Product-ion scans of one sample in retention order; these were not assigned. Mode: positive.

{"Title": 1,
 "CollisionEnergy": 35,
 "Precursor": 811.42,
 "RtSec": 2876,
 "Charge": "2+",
 "mass": [308.32,666.36,679.68,680.42,722.96,728.01,736.74,737.45,788.46,793.63,794.58,801.88,994.28,995.47,1065.45,1066.49,1164.55,1165.51,1166.62,1221.50,1222.54,1223.44],
 "intensity": [3,16,9,56,15,10,100,31,22,7,3,3,3,3,4,7,9,15,7,3,8,3]}

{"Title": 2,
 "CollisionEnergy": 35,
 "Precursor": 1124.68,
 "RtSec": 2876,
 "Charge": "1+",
 "mass": [864.42,994.56,995.56,1037.62,1038.62,1062.73,1065.66,1066.57,1096.70,1105.79,1106.70],
 "intensity": [2,5,7,2,4,2,58,100,4,14,22]}

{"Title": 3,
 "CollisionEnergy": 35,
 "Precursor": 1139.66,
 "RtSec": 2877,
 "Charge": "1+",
 "mass": [1010.46,1053.52,1081.54,1111.48,1121.60],
 "intensity": [4,4,100,3,37]}

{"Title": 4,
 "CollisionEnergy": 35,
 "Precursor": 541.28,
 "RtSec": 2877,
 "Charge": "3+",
 "mass": [491.31,497.92,509.62,525.69,582.69,626.34,679.83,736.51],
 "intensity": [12,4,9,5,3,2,3,100]}

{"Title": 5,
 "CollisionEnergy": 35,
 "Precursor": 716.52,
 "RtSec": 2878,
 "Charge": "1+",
 "mass": [575.35],
 "intensity": [100]}

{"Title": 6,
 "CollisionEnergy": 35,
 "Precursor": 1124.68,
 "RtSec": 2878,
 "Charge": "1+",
 "mass": [864.58,995.10,995.78,1038.67,1066.52,1096.70,1106.62],
 "intensity": [2,3,4,4,100,3,25]}

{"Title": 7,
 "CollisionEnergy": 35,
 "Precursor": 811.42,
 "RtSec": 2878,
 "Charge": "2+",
 "mass": [308.17,456.25,665.79,666.49,680.13,680.95,722.47,723.18,727.72,728.51,736.62,737.44,788.16,789.03,793.13,793.99,801.65,994.38,995.44,1065.47,1066.47,1164.48,1165.55,1166.67,1221.48,1222.49,1223.58],
 "intensity": [3,2,6,12,53,9,9,10,6,3,100,20,19,4,7,5,3,3,2,7,6,14,13,4,6,7,2]}

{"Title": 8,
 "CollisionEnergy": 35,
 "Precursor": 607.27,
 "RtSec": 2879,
 "mass": [363.16,395.20,396.19,575.23],
 "intensity": [9,100,7,3]}

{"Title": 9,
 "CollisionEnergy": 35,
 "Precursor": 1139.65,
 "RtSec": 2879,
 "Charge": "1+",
 "mass": [1010.48,1053.51,1081.56,1111.61,1121.59],
 "intensity": [5,3,100,3,38]}

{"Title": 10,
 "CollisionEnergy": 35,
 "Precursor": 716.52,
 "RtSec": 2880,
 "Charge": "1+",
 "mass": [575.47],
 "intensity": [100]}

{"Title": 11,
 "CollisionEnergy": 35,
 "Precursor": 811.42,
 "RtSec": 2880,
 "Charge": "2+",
 "mass": [456.24,666.39,680.24,681.00,722.93,727.70,728.44,736.74,737.46,788.48,793.19,794.13,994.40,995.40,1065.31,1066.40,1164.44,1165.54,1166.57,1221.72,1222.55,1223.67],
 "intensity": [3,23,54,12,20,5,5,100,34,29,4,7,3,4,3,10,9,20,6,5,9,2]}

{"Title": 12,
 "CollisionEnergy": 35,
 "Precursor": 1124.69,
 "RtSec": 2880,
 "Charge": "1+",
 "mass": [864.40,995.60,1038.70,1065.87,1066.65,1096.62,1106.14,1106.74],
 "intensity": [2,7,4,25,100,4,8,21]}

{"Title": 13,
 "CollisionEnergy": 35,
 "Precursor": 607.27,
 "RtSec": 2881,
 "mass": [363.20,395.16,396.30,575.18],
 "intensity": [9,100,5,2]}

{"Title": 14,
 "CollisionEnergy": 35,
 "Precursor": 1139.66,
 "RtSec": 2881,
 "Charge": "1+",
 "mass": [1010.56,1053.57,1081.54,1082.41,1111.52,1121.56],
 "intensity": [4,3,100,4,2,41]}

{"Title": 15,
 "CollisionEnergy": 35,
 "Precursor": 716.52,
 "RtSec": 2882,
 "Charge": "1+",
 "mass": [575.39],
 "intensity": [100]}

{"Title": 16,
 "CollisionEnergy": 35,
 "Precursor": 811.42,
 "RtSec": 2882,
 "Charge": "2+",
 "mass": [666.39,671.54,680.18,680.88,681.98,722.74,723.55,728.07,736.28,737.01,780.40,788.52,789.44,793.57,794.45,994.39,995.46,1065.54,1066.58,1164.49,1165.48,1166.43,1221.51,1222.57],
 "intensity": [15,3,43,14,2,11,5,7,12,100,2,15,2,8,3,3,2,3,8,7,16,3,3,7]}

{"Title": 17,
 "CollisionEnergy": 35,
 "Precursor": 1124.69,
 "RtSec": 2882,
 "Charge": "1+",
 "mass": [864.61,995.60,1038.65,1066.50,1096.56,1106.57],
 "intensity": [2,6,3,100,4,26]}

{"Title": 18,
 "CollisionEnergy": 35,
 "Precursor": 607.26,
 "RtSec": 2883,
 "mass": [363.19,395.19,396.21,575.29],
 "intensity": [9,100,6,2]}

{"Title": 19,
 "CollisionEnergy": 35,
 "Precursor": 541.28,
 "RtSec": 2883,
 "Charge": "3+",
 "mass": [491.29,497.67,509.58,525.35,526.00,626.29,679.97,736.49,737.35],
 "intensity": [12,3,8,5,2,2,5,100,3]}

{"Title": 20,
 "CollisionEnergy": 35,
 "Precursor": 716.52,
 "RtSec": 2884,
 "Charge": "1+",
 "mass": [575.37],
 "intensity": [100]}

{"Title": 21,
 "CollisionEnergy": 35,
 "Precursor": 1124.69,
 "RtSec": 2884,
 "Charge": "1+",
 "mass": [995.56,1038.67,1066.53,1067.60,1096.75,1106.66],
 "intensity": [7,3,100,2,4,25]}

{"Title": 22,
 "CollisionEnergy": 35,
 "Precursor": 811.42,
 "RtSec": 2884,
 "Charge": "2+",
 "mass": [308.14,666.38,680.22,680.91,722.69,723.39,728.05,736.33,736.98,738.04,788.51,793.61,794.47,994.55,995.49,1065.57,1066.43,1164.51,1165.52,1166.52,1221.78,1222.56,1223.73],
 "intensity": [3,16,42,21,14,6,7,11,100,4,20,9,2,3,4,5,7,8,17,6,3,8,2]}

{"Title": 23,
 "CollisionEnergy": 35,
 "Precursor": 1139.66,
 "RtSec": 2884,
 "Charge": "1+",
 "mass": [1010.62,1053.71,1081.55,1082.60,1111.51,1121.55],
 "intensity": [5,2,100,2,3,39]}

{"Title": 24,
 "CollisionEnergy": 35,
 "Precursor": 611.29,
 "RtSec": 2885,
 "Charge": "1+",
 "mass": [174.17,176.28,195.10,196.13,197.13,224.17,236.23,237.29,337.16,365.12,366.19,367.22,368.28,369.19,370.24,381.27,397.17,398.24,399.24,436.12,437.08,438.19,448.12,449.25,450.22,567.28,578.27,579.26,593.17,594.28],
 "intensity": [3,2,12,8,3,3,8,6,4,5,10,12,7,6,10,3,31,80,79,5,12,12,17,79,100,6,7,50,7,5]}

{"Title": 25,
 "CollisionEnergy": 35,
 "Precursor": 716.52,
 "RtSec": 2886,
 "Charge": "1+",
 "mass": [575.44],
 "intensity": [100]}

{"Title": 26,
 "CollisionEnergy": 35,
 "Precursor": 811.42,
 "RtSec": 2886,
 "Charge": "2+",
 "mass": [308.18,538.29,666.00,666.61,671.22,680.18,680.94,722.80,723.62,727.75,728.49,736.38,737.01,788.26,788.93,793.54,801.63,994.46,995.56,1065.51,1066.47,1164.52,1165.55,1166.65,1221.49,1222.49],
 "intensity": [3,2,9,15,2,56,14,12,3,5,5,32,100,20,7,13,3,5,4,6,6,14,19,6,4,7]}

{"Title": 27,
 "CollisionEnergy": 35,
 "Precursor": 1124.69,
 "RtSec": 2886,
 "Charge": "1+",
 "mass": [864.60,995.61,1038.54,1065.84,1066.67,1067.60,1096.55,1106.58],
 "intensity": [3,8,5,12,100,2,5,28]}

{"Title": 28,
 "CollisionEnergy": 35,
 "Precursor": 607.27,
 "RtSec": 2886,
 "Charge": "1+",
 "mass": [363.29,395.18,396.18,575.25],
 "intensity": [8,100,6,3]}

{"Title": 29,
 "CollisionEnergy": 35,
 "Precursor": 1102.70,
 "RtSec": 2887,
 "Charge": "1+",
 "mass": [339.40,340.19,358.41,373.20,390.99,485.24,486.22,487.28,498.42,499.37,504.18,607.26,608.36,620.22,633.04,638.45,647.29,648.36,665.19,666.35,731.36,746.21,779.26,834.11,860.52,874.66,892.23,893.36,970.47,971.56,989.49,1043.59,1044.31,1084.55],
 "intensity": [5,5,4,3,3,16,19,9,3,5,5,7,12,2,8,2,19,26,81,100,4,5,2,2,3,3,14,9,3,9,4,4,32,47]}

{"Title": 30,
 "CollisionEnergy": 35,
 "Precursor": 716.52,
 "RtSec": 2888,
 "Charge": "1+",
 "mass": [575.42],
 "intensity": [100]}

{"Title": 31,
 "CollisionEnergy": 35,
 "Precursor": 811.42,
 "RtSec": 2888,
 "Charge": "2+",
 "mass": [308.15,439.16,665.80,666.44,680.13,680.94,722.67,723.54,727.55,728.42,736.04,736.65,737.45,787.77,788.47,793.16,793.88,801.73,994.46,995.49,1065.48,1066.46,1164.52,1165.51,1166.62,1221.56,1222.52],
 "intensity": [3,2,6,14,56,10,15,5,3,4,4,100,20,7,16,8,5,5,4,3,5,5,15,15,4,7,7]}

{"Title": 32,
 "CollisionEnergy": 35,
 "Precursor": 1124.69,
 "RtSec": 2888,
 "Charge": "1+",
 "mass": [995.58,1038.68,1066.48,1096.54,1106.70],
 "intensity": [7,3,100,4,22]}

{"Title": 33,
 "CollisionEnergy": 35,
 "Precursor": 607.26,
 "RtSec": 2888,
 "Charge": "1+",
 "mass": [363.22,395.19,396.23,575.20],
 "intensity": [8,100,5,2]}

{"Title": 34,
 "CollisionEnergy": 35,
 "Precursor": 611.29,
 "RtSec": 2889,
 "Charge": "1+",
 "mass": [174.18,195.12,196.07,197.20,225.09,236.30,237.23,338.11,349.21,350.31,365.10,366.19,367.19,368.24,369.20,370.23,397.23,398.26,399.19,436.13,437.14,438.28,448.25,449.21,450.28,537.18,562.39,565.72,567.34,579.13,582.31,593.43,594.40],
 "intensity": [4,14,8,2,2,7,3,5,3,2,6,8,12,5,11,8,39,63,79,6,8,11,18,64,100,3,3,3,4,39,3,5,4]}

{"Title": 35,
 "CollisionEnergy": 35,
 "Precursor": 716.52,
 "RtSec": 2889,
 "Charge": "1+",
 "mass": [575.38],
 "intensity": [100]}

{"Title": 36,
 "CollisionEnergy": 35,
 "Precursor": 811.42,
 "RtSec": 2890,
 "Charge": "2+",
 "mass": [308.20,533.47,538.29,665.97,666.58,671.23,671.99,680.23,680.97,722.94,727.38,728.16,736.77,737.45,780.22,788.31,788.98,793.60,794.53,802.07,994.45,995.53,1065.56,1066.54,1067.56,1137.14,1164.60,1165.59,1166.55,1221.55,1222.50,1223.52],
 "intensity": [3,2,2,7,14,2,2,53,16,18,2,5,100,38,3,21,9,11,3,2,3,3,5,7,2,2,11,17,7,4,9,4]}

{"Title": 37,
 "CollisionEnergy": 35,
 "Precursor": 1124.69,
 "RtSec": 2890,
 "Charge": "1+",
 "mass": [995.69,1038.57,1066.52,1096.57,1106.63],
 "intensity": [6,4,100,4,23]}

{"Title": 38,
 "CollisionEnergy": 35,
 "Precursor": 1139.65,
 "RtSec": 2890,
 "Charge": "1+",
 "mass": [1010.51,1053.55,1081.57,1111.66,1121.59],
 "intensity": [5,3,100,3,36]}

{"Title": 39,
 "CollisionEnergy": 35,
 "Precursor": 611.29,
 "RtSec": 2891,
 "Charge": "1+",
 "mass": [174.13,175.18,195.04,196.13,197.10,224.25,236.18,237.21,238.11,337.14,338.16,365.19,366.23,367.20,368.15,369.15,370.18,382.34,397.22,398.24,399.19,414.34,435.28,436.15,437.26,438.23,448.18,449.16,450.18,567.38,578.41,579.33,582.10,593.09,594.11],
 "intensity": [3,2,12,9,4,2,9,5,3,3,2,6,12,10,5,7,9,2,37,71,75,2,3,5,11,12,25,75,100,7,12,39,2,5,6]}

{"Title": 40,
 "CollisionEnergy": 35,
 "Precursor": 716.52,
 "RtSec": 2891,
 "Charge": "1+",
 "mass": [575.36],
 "intensity": [100]}

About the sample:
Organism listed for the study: Spinacia oleracea
MS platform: LTQ-FT (Thermo Fisher Scientific)
Run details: organism: Spinacia oleracea; tissue: leaf; cultivar: Nihon
Project: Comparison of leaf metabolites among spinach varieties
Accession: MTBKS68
